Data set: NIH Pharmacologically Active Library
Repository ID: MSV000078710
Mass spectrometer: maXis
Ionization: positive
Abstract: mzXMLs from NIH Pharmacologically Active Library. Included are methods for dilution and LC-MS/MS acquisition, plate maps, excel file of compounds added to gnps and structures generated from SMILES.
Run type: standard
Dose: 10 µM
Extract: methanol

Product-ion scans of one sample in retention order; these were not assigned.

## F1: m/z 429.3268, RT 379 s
MZ	norm. int.
66.980	80
123.118	88
190.024	66
194.800	58
245.066	66
254.156	57
262.979	66
282.193	66
322.220	60
327.129	62
331.148	100
359.238	63
360.337	57
407.284	88

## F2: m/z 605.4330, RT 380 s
MZ	norm. int.
105.066	89
133.985	66
146.999	61
193.956	74
202.165	100
297.047	70
336.866	62
361.240	62
365.040	97
391.809	69
440.214	80
539.813	69
545.362	66
546.143	84

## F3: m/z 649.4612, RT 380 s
MZ	norm. int.
133.081	60
135.005	100
158.973	67
201.089	62
235.209	71
286.222	65
303.875	60
323.217	63
350.275	68
377.063	87
378.936	65
446.226	63
518.139	79
557.838	83

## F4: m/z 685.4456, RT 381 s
MZ	norm. int.
142.942	6
147.001	7
175.131	6
343.846	6
385.125	6
437.179	7
455.350	6
491.204	6
491.495	7
512.803	7
601.529	6
683.086	8
683.423	9
685.436	100

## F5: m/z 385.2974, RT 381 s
MZ	norm. int.
91.060	16
136.120	15
152.122	17
155.092	21
163.041	16
163.102	15
189.169	16
199.964	18
253.075	20
270.076	18
279.165	18
312.220	16
376.955	15
385.292	100

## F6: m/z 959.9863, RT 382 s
MZ	norm. int.
129.984	27
297.244	57
299.140	34
299.202	33
367.799	40
397.269	30
528.059	31
591.418	36
592.755	31
637.590	27
685.429	100
686.456	28
701.994	36
799.717	28

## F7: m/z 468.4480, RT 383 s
MZ	norm. int.
95.089	10
102.092	19
109.097	9
123.116	16
135.121	6
184.165	7
311.294	100
311.890	6
312.298	32
328.323	19
329.317	5
368.351	63
369.354	16
370.368	9

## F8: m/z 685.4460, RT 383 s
MZ	norm. int.
258.932	11
291.129	8
335.122	8
348.274	7
407.244	9
415.792	7
443.218	8
485.956	8
584.003	7
651.465	7
654.716	7
667.427	8
682.479	7
685.437	100

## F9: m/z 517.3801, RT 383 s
MZ	norm. int.
111.038	80
115.076	85
116.926	74
159.064	76
251.047	78
268.065	67
278.939	91
289.187	72
308.839	89
357.882	76
449.281	83
488.961	78
495.284	100
515.335	87

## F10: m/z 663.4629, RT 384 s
MZ	norm. int.
146.845	20
172.073	23
257.189	22
307.107	29
327.077	42
383.140	69
384.132	21
385.144	23
385.183	20
439.197	94
495.269	100
496.271	66
551.328	89
552.321	31

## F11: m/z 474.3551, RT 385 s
MZ	norm. int.
81.042	83
138.939	65
149.013	81
155.147	67
183.208	98
252.898	90
270.913	75
275.004	63
352.017	98
359.193	69
365.143	69
389.084	100
399.422	67
411.145	63

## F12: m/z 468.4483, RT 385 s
MZ	norm. int.
95.086	5
102.092	21
109.100	5
216.976	5
248.182	5
311.242	5
311.294	100
312.297	24
315.785	6
328.322	19
329.327	6
368.350	48
369.355	12
394.361	5

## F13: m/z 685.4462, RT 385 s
MZ	norm. int.
107.966	4
112.986	4
324.277	5
341.955	5
350.894	5
404.782	5
431.187	5
436.248	5
542.253	4
574.804	5
666.809	5
670.613	5
683.445	6
685.436	100

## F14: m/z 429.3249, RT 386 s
MZ	norm. int.
162.970	62
185.123	49
186.898	58
214.166	100
218.062	54
284.830	58
286.155	47
287.045	50
307.243	53
328.708	49
331.228	50
407.276	58
427.027	61
427.311	59

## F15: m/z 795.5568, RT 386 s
MZ	norm. int.
123.118	75
130.156	94
158.950	68
191.007	77
226.947	72
242.896	79
416.802	79
517.098	96
524.994	72
541.169	100
579.768	75
591.287	74
685.444	98
762.248	75

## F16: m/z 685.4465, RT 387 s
MZ	norm. int.
140.986	91
200.040	100
344.921	88
349.174	76
350.238	72
378.928	74
387.308	74
398.842	78
424.124	71
460.444	79
489.252	74
497.288	72
547.843	72
679.196	76

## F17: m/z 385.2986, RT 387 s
MZ	norm. int.
101.891	76
121.103	100
135.045	81
162.062	98
187.026	76
195.882	70
232.179	93
233.151	93
295.215	76
309.208	72
314.959	69
321.220	87
332.221	96
370.288	76

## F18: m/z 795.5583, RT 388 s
MZ	norm. int.
114.102	82
132.039	78
268.864	75
305.237	76
309.200	84
309.859	67
355.836	76
382.832	80
434.969	78
512.105	89
652.222	71
666.882	76
669.918	100
685.430	84

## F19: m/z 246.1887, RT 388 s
MZ	norm. int.
79.050	10
106.066	9
116.902	9
158.098	11
172.133	9
188.144	9
189.136	8
203.132	15
213.184	8
216.137	31
217.143	13
222.145	9
230.152	100
231.161	42

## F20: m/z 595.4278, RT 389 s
MZ	norm. int.
86.015	5
110.979	5
221.153	5
222.151	12
230.958	6
236.830	7
241.858	7
256.736	6
309.202	100
310.207	33
311.190	5
311.261	5
388.892	5
401.968	7

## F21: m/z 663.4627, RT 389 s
MZ	norm. int.
141.104	11
307.106	14
327.076	37
383.139	41
385.149	11
439.197	65
440.209	20
495.262	100
496.266	32
551.326	38
552.326	31
607.390	23
608.394	16
663.462	27

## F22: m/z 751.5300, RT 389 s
MZ	norm. int.
293.164	52
301.147	51
354.966	55
410.750	48
418.226	48
439.200	51
470.768	49
599.802	47
628.431	56
685.452	46
693.339	49
709.366	75
710.384	100
725.233	53

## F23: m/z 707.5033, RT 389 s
MZ	norm. int.
101.059	64
161.070	67
184.882	100
212.162	73
251.094	81
275.136	65
298.122	67
307.110	79
355.881	76
379.180	62
440.202	64
663.458	68
703.266	75
705.574	67

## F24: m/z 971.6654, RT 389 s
MZ	norm. int.
150.971	15
309.201	35
311.155	15
402.131	16
429.139	15
470.237	16
569.064	19
685.438	100
686.439	64
687.424	21
688.433	22
690.639	15
701.288	15
762.973	17

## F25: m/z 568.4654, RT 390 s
MZ	norm. int.
101.028	5
102.092	33
109.109	5
123.115	25
124.120	7
128.111	10
267.274	6
311.294	100
312.296	28
313.303	6
353.209	6
368.351	81
369.350	29
395.370	6

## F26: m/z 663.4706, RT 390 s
MZ	norm. int.
271.153	6
327.068	16
383.139	24
384.148	14
439.203	28
440.208	22
495.265	45
496.265	21
496.305	8
497.263	6
551.325	32
552.322	12
608.390	6
663.466	100

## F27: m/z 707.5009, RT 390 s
MZ	norm. int.
132.987	5
158.966	4
174.090	4
305.167	4
309.190	4
407.996	4
439.201	8
495.262	4
557.421	4
561.767	4
600.080	6
688.372	4
693.567	4
707.493	100

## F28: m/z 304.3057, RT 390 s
MZ	norm. int.
91.052	42
102.967	46
106.066	57
107.968	45
167.120	35
198.961	53
209.138	14
212.233	100
213.242	31
299.275	17

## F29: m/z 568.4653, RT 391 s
MZ	norm. int.
96.092	12
102.091	23
103.094	14
104.862	15
123.118	36
157.022	14
187.950	13
311.293	96
312.296	25
336.001	16
368.353	100
369.358	36
387.187	13
394.354	16

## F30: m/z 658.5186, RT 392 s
MZ	norm. int.
132.101	26
132.992	28
133.085	27
134.098	36
134.142	29
158.938	31
221.136	32
238.109	30
327.073	26
337.879	27
439.203	62
495.267	100
551.315	36
615.206	27
